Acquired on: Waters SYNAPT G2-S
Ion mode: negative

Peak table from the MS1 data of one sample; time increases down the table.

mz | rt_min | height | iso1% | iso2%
121.029 | 12.19 | 4.0e2 | - | -
805.740 | 12.19 | 3.8e2 | - | -
670.760 | 12.19 | 2.6e2 | - | -
244.976 | 12.19 | 2.5e2 | - | -
806.788 | 12.19 | 2.2e2 | - | -
389.161 | 12.25 | 9.0e2 | - | -
848.713 | 12.25 | 4.9e2 | - | -
392.876 | 12.25 | 4.2e2 | - | -
847.733 | 12.25 | 2.9e2 | - | -
327.126 | 12.25 | 2.3e2 | - | -
653.788 | 12.25 | 1.7e2 | - | -
333.925 | 12.33 | 5.7e2 | - | -
796.704 | 12.33 | 4.8e2 | - | -
256.903 | 12.33 | 3.4e2 | - | -
754.730 | 12.33 | 3.2e2 | - | -
748.782 | 12.33 | 2.9e2 | - | -
340.862 | 12.33 | 2.5e2 | - | -
377.272 | 12.33 | 2.5e2 | - | -
569.835 | 12.33 | 2.5e2 | - | -
501.844 | 12.33 | 2.0e2 | - | -
364.857 | 12.33 | 1.8e2 | - | -
213.015 | 12.38 | 9.0e2 | - | -
135.894 | 12.38 | 5.1e2 | - | -
820.721 | 12.38 | 3.3e2 | - | -
353.197 | 12.38 | 2.3e2 | - | -
188.011 | 12.38 | 2.3e2 | - | -
190.929 | 12.38 | 2.3e2 | - | -
584.793 | 12.44 | 5.6e2 | - | -
334.925 | 12.44 | 4.5e2 | - | -
490.816 | 12.44 | 3.5e2 | - | -
128.035 | 12.44 | 3.3e2 | - | -
137.892 | 12.44 | 2.9e2 | - | -
341.003 | 12.44 | 2.6e2 | - | -
560.795 | 12.44 | 2.4e2 | - | -
782.735 | 12.44 | 2.3e2 | - | -
395.133 | 12.44 | 2.0e2 | - | -
832.789 | 12.44 | 2.0e2 | - | -
737.763 | 12.52 | 2.8e2 | - | -
172.941 | 12.52 | 2.4e2 | - | -
172.992 | 12.52 | 1.8e2 | - | -
157.012 | 12.58 | 8.0e2 | - | -
712.747 | 12.58 | 5.2e2 | - | -
250.144 | 12.58 | 4.6e2 | - | -
356.159 | 12.58 | 4.1e2 | - | -
311.201 | 12.58 | 4.1e2 | - | -
294.181 | 12.58 | 2.9e2 | - | -
836.689 | 12.58 | 2.8e2 | - | -
197.992 | 12.58 | 2.7e2 | - | -
206.989 | 12.58 | 2.1e2 | - | -
257.047 | 12.58 | 1.5e2 | - | -
178.051 | 12.66 | 1.4e3 | - | -
780.732 | 12.66 | 6.5e2 | - | -
271.064 | 12.66 | 5.9e2 | - | -
314.168 | 12.66 | 4.6e2 | - | -
225.955 | 12.66 | 3.6e2 | - | -
447.141 | 12.66 | 3.5e2 | - | -
599.091 | 12.66 | 2.9e2 | - | -
810.695 | 12.66 | 2.1e2 | - | -
120.056 | 12.66 | 1.9e2 | - | -
612.810 | 12.71 | 4.1e2 | - | -
395.128 | 12.71 | 4.0e2 | - | -
560.800 | 12.71 | 3.3e2 | - | -
167.033 | 12.71 | 2.4e2 | - | -
834.747 | 12.71 | 1.5e2 | - | -
279.163 | 12.79 | 1.7e3 | - | -
432.854 | 12.79 | 1.1e3 | - | -
425.257 | 12.79 | 9.0e2 | - | -
626.788 | 12.79 | 8.6e2 | - | -
628.786 | 12.79 | 5.0e2 | - | -
600.780 | 12.79 | 4.9e2 | - | -
377.162 | 12.79 | 4.5e2 | - | -
138.020 | 12.79 | 4.5e2 | - | -
726.724 | 12.79 | 3.9e2 | - | -
213.038 | 12.79 | 3.1e2 | - | -
326.904 | 12.79 | 2.2e2 | - | -
136.040 | 12.79 | 2.1e2 | - | -
839.232 | 12.79 | 1.9e2 | 126 | -
667.080 | 12.79 | 1.6e2 | - | -
744.695 | 12.79 | 1.5e2 | - | -
321.210 | 12.85 | 1.7e3 | 19 | -
183.012 | 12.85 | 9.1e2 | - | -
474.840 | 12.85 | 7.1e2 | - | -
364.863 | 12.85 | 4.2e2 | - | -
209.080 | 12.85 | 4.1e2 | - | -
233.971 | 12.85 | 3.4e2 | - | -
144.046 | 12.85 | 2.7e2 | - | -
683.049 | 12.85 | 2.5e2 | - | -
576.770 | 12.85 | 2.3e2 | - | -
224.999 | 12.85 | 2.0e2 | - | -
173.082 | 12.85 | 1.8e2 | - | -
280.907 | 12.91 | 7.9e2 | - | -
794.708 | 12.91 | 6.1e2 | - | -
806.734 | 12.91 | 5.2e2 | - | -
491.355 | 12.91 | 4.5e2 | 39 | -
220.954 | 12.91 | 4.4e2 | - | -
182.921 | 12.91 | 2.8e2 | - | -
363.220 | 12.91 | 2.4e2 | - | -
742.698 | 12.91 | 2.2e2 | - | -
351.220 | 12.99 | 1.1e3 | - | -
180.923 | 12.99 | 3.0e2 | - | -
847.737 | 12.99 | 2.4e2 | - | -
246.038 | 13.05 | 4.9e2 | - | -
239.068 | 13.05 | 3.8e2 | - | -
531.102 | 13.05 | 3.7e2 | - | -
265.938 | 13.05 | 3.3e2 | - | -
644.761 | 13.05 | 3.0e2 | - | -
179.057 | 13.05 | 2.9e2 | - | -
384.191 | 13.05 | 2.5e2 | - | -
696.773 | 13.13 | 6.2e2 | - | -
502.841 | 13.13 | 6.0e2 | - | -
335.226 | 13.13 | 4.8e2 | - | -
515.130 | 13.13 | 4.1e2 | - | -
151.013 | 13.13 | 3.3e2 | - | -
798.709 | 13.13 | 2.9e2 | - | -
434.853 | 13.13 | 2.1e2 | - | -
293.178 | 13.18 | 1.5e3 | - | -
136.892 | 13.18 | 1.4e3 | - | -
129.976 | 13.18 | 1.3e3 | - | -
848.724 | 13.18 | 6.5e2 | - | -
820.713 | 13.18 | 6.4e2 | 43 | 84
558.801 | 13.18 | 5.2e2 | - | -
254.905 | 13.18 | 5.1e2 | - | -
364.869 | 13.18 | 5.0e2 | - | -
125.929 | 13.18 | 3.4e2 | - | -
684.736 | 13.18 | 3.2e2 | - | -
751.036 | 13.18 | 2.1e2 | - | -
652.790 | 13.26 | 2.1e3 | 20 | 33
804.737 | 13.26 | 1.7e3 | 23 | -
500.842 | 13.26 | 1.7e3 | - | -
790.760 | 13.26 | 1.5e3 | 17 | -
736.751 | 13.26 | 1.3e3 | - | -
584.804 | 13.26 | 1.1e3 | - | -
778.733 | 13.26 | 9.2e2 | - | -
722.777 | 13.26 | 8.6e2 | - | -
668.764 | 13.26 | 7.9e2 | - | -
516.817 | 13.26 | 7.7e2 | - | -
128.960 | 13.26 | 6.6e2 | - | -
752.725 | 13.26 | 6.1e2 | - | -
789.779 | 13.26 | 5.5e2 | - | -
266.933 | 13.26 | 5.1e2 | - | -
642.762 | 13.26 | 4.8e2 | - | -
586.802 | 13.26 | 4.8e2 | - | -
728.725 | 13.26 | 4.5e2 | - | -
544.824 | 13.26 | 4.3e2 | - | -
350.893 | 13.26 | 4.1e2 | - | -
237.944 | 13.26 | 3.9e2 | - | -
796.712 | 13.26 | 3.8e2 | - | -
324.890 | 13.26 | 3.6e2 | - | -
670.765 | 13.26 | 3.2e2 | - | -
801.767 | 13.26 | 2.7e2 | - | -
838.691 | 13.26 | 2.6e2 | - | -
337.205 | 13.26 | 2.4e2 | - | -
393.172 | 13.26 | 2.3e2 | - | -
349.913 | 13.26 | 2.3e2 | - | -
790.765 | 13.32 | 1.4e3 | - | -
762.761 | 13.32 | 1.2e3 | - | -
846.723 | 13.32 | 1.0e3 | - | -
390.879 | 13.32 | 1.0e3 | - | -
638.816 | 13.32 | 9.9e2 | - | -
757.821 | 13.32 | 9.1e2 | - | -
196.947 | 13.32 | 9.0e2 | - | -
402.907 | 13.32 | 8.2e2 | - | -
418.881 | 13.32 | 6.8e2 | - | -
605.877 | 13.32 | 6.7e2 | - | -
680.799 | 13.32 | 6.6e2 | - | -
104.954 | 13.32 | 6.0e2 | - | -
822.761 | 13.32 | 5.1e2 | - | -
780.779 | 13.32 | 4.2e2 | - | -
333.937 | 13.32 | 3.1e2 | - | -
841.284 | 13.32 | 3.0e2 | - | -
448.832 | 13.32 | 2.1e2 | - | -
325.184 | 13.38 | 1.9e3 | 23 | -
134.866 | 13.46 | 1.8e3 | - | -
132.868 | 13.46 | 1.6e3 | - | -
157.932 | 13.46 | 1.4e3 | - | -
136.863 | 13.46 | 7.1e2 | - | -
394.891 | 13.46 | 4.7e2 | - | -
353.201 | 13.46 | 3.8e2 | - | -
245.067 | 13.52 | 2.1e3 | 37 | -
200.881 | 13.52 | 1.8e3 | - | -
268.868 | 13.52 | 1.7e3 | - | -
194.905 | 13.52 | 1.7e3 | - | -
168.989 | 13.52 | 1.5e3 | - | -
164.927 | 13.52 | 1.3e3 | - | -
149.995 | 13.52 | 1.2e3 | - | -
114.934 | 13.52 | 8.2e2 | - | -
135.971 | 13.52 | 7.1e2 | - | -
250.841 | 13.52 | 5.8e2 | - | -
342.872 | 13.52 | 5.6e2 | - | -
129.937 | 13.52 | 4.2e2 | - | -
339.911 | 13.52 | 3.8e2 | - | -
261.850 | 13.60 | 1.1e3 | - | -
265.827 | 13.60 | 8.0e2 | - | -
185.884 | 13.60 | 7.9e2 | - | -
173.872 | 13.60 | 6.5e2 | - | -
351.164 | 13.60 | 5.8e2 | - | -
232.058 | 13.60 | 4.6e2 | - | -
196.921 | 13.60 | 4.4e2 | - | -
326.902 | 13.60 | 3.7e2 | - | -
471.112 | 13.60 | 3.6e2 | - | -
246.074 | 13.66 | 2.4e3 | - | -
307.855 | 13.66 | 1.7e3 | 18 | -
225.061 | 13.66 | 1.1e3 | - | -
240.909 | 13.66 | 9.4e2 | - | -
231.052 | 13.66 | 9.1e2 | - | -
263.865 | 13.66 | 8.8e2 | - | -
229.874 | 13.66 | 6.6e2 | - | -
217.861 | 13.66 | 6.4e2 | - | -
339.826 | 13.66 | 4.8e2 | - | -
191.936 | 13.66 | 3.3e2 | - | -
279.857 | 13.66 | 3.2e2 | - | -
537.770 | 13.66 | 3.1e2 | - | -
323.855 | 13.74 | 9.1e2 | - | -
482.810 | 13.74 | 8.4e2 | - | -
391.842 | 13.74 | 6.9e2 | - | -
459.831 | 13.74 | 5.3e2 | - | -
443.830 | 13.74 | 4.9e2 | - | -
407.815 | 13.74 | 4.7e2 | - | -
375.841 | 13.74 | 4.4e2 | - | -
342.825 | 13.74 | 4.2e2 | - | -
618.784 | 13.74 | 4.1e2 | - | -
550.800 | 13.74 | 4.0e2 | - | -
401.832 | 13.74 | 3.9e2 | - | -
416.846 | 13.74 | 3.2e2 | - | -
387.832 | 13.74 | 2.9e2 | - | -
148.900 | 13.74 | 2.7e2 | - | -
410.784 | 13.74 | 2.6e2 | - | -
496.782 | 13.74 | 2.1e2 | - | -
692.787 | 13.74 | 2.1e2 | - | -
508.877 | 13.74 | 2.0e2 | - | -
153.920 | 13.74 | 1.9e2 | - | -
188.933 | 13.74 | 1.7e2 | - | -
490.804 | 13.74 | 1.6e2 | - | -
207.931 | 13.79 | 2.2e3 | - | -
424.816 | 13.79 | 2.0e3 | 18 | -
262.858 | 13.79 | 1.8e3 | - | -
488.827 | 13.79 | 1.2e3 | 31 | -
365.885 | 13.79 | 1.0e3 | - | -
167.918 | 13.79 | 1.0e3 | - | -
492.804 | 13.79 | 1.0e3 | - | -
135.902 | 13.79 | 9.2e2 | - | -
149.908 | 13.79 | 9.2e2 | - | -
278.852 | 13.79 | 8.8e2 | - | -
211.908 | 13.79 | 8.3e2 | - | -
218.868 | 13.79 | 7.7e2 | - | -
206.973 | 13.79 | 7.5e2 | - | -
294.830 | 13.79 | 7.4e2 | - | -
350.857 | 13.79 | 6.7e2 | - | -
237.907 | 13.79 | 6.3e2 | - | -
247.894 | 13.79 | 6.3e2 | - | -
117.936 | 13.79 | 6.1e2 | - | -
395.781 | 13.79 | 5.9e2 | - | -
495.738 | 13.79 | 5.5e2 | - | -
427.858 | 13.79 | 5.5e2 | - | -
428.794 | 13.79 | 5.3e2 | - | -
152.923 | 13.79 | 5.1e2 | - | -
233.930 | 13.79 | 5.0e2 | - | -
582.775 | 13.79 | 4.4e2 | - | -
335.890 | 13.79 | 3.9e2 | - | -
422.819 | 13.79 | 3.4e2 | - | -
659.709 | 13.79 | 3.4e2 | - | -
673.740 | 13.79 | 3.2e2 | - | -
508.769 | 13.79 | 3.1e2 | - | -
311.832 | 13.79 | 3.1e2 | - | -
542.778 | 13.79 | 2.9e2 | - | -
260.863 | 13.79 | 2.7e2 | - | -
137.899 | 13.79 | 2.5e2 | - | -
469.817 | 13.79 | 2.4e2 | - | -
634.757 | 13.79 | 2.2e2 | - | -
227.896 | 13.79 | 1.9e2 | - | -
226.877 | 13.79 | 1.6e2 | - | -
275.906 | 13.79 | 1.6e2 | - | -
376.877 | 13.79 | 1.5e2 | - | -
384.823 | 13.79 | 1.4e2 | - | -
143.935 | 13.85 | 9.3e2 | - | -
161.926 | 13.85 | 8.3e2 | - | -
307.889 | 13.85 | 5.8e2 | - | -
418.843 | 13.85 | 5.2e2 | - | -
605.753 | 13.85 | 5.2e2 | - | -
388.800 | 13.85 | 4.7e2 | - | -
190.874 | 13.85 | 4.6e2 | - | -
354.833 | 13.85 | 4.0e2 | - | -
379.818 | 13.85 | 3.5e2 | - | -
433.872 | 13.85 | 3.5e2 | - | -
369.860 | 13.85 | 3.2e2 | - | -
149.928 | 13.85 | 3.1e2 | - | -
456.789 | 13.85 | 3.1e2 | - | -
309.856 | 13.85 | 3.0e2 | - | -
478.769 | 13.85 | 2.8e2 | - | -
197.910 | 13.85 | 2.5e2 | - | -
312.839 | 13.85 | 2.5e2 | - | -
469.783 | 13.85 | 2.5e2 | - | -
221.876 | 13.85 | 2.4e2 | - | -
221.838 | 13.85 | 2.2e2 | - | -
445.833 | 13.85 | 2.1e2 | - | -
203.904 | 13.85 | 2.0e2 | - | -
263.857 | 13.85 | 1.9e2 | - | -
631.716 | 13.85 | 1.8e2 | - | -
381.817 | 13.85 | 1.8e2 | - | -
644.744 | 13.85 | 1.6e2 | - | -
414.825 | 13.85 | 1.4e2 | - | -
240.904 | 13.93 | 1.1e3 | 29 | -
271.874 | 13.93 | 8.4e2 | - | -
329.872 | 13.93 | 7.5e2 | - | -
166.910 | 13.93 | 5.7e2 | - | -
486.788 | 13.93 | 4.4e2 | - | -
437.848 | 13.93 | 4.0e2 | - | -
574.758 | 13.93 | 3.9e2 | 58 | -
624.799 | 13.93 | 3.7e2 | - | -
531.754 | 13.93 | 2.6e2 | - | -
398.859 | 13.93 | 2.4e2 | - | -
650.760 | 13.93 | 2.3e2 | - | -
507.869 | 13.93 | 2.2e2 | - | -
426.795 | 13.93 | 2.0e2 | - | -
378.776 | 13.93 | 1.9e2 | - | -
303.846 | 13.93 | 1.5e2 | - | -
291.884 | 13.99 | 9.9e2 | - | -
556.814 | 13.99 | 7.9e2 | - | -
163.941 | 13.99 | 7.6e2 | - | -
506.773 | 13.99 | 4.3e2 | - | -
290.885 | 13.99 | 3.9e2 | - | -
463.764 | 13.99 | 3.6e2 | - | -
227.885 | 13.99 | 3.5e2 | - | -
346.840 | 13.99 | 3.5e2 | - | -
162.932 | 13.99 | 2.9e2 | - | -
346.799 | 13.99 | 2.3e2 | - | -
686.774 | 13.99 | 2.1e2 | - | -
423.822 | 13.99 | 1.9e2 | - | -
427.753 | 13.99 | 1.6e2 | - | -
598.749 | 13.99 | 1.2e2 | - | -
291.865 | 14.06 | 2.5e2 | - | -
231.870 | 14.06 | 2.4e2 | - | -
452.920 | 14.12 | 5.1e2 | - | -
236.929 | 14.12 | 4.7e2 | - | -
320.885 | 14.12 | 2.3e2 | - | -
611.774 | 14.12 | 2.3e2 | - | -
466.851 | 14.12 | 2.0e2 | - | -
556.751 | 14.12 | 1.7e2 | - | -
309.873 | 14.12 | 1.7e2 | - | -
367.863 | 14.20 | 1.7e2 | - | -
228.892 | 14.20 | 1.7e2 | - | -
435.851 | 14.20 | 1.0e2 | - | -
197.904 | 14.26 | 3.1e2 | - | -
627.777 | 14.26 | 1.4e2 | - | -
164.930 | 14.31 | 3.0e2 | - | -
381.835 | 14.31 | 2.4e2 | - | -
399.849 | 14.31 | 1.6e2 | - | -
316.947 | 14.39 | 9.5e2 | - | -
287.890 | 14.39 | 2.7e2 | - | -
254.918 | 14.53 | 6.2e2 | - | -
452.866 | 14.53 | 1.9e2 | - | -
107.050 | 14.58 | 4.1e2 | - | -
279.859 | 14.66 | 2.7e2 | - | -
381.844 | 14.72 | 1.5e2 | - | -
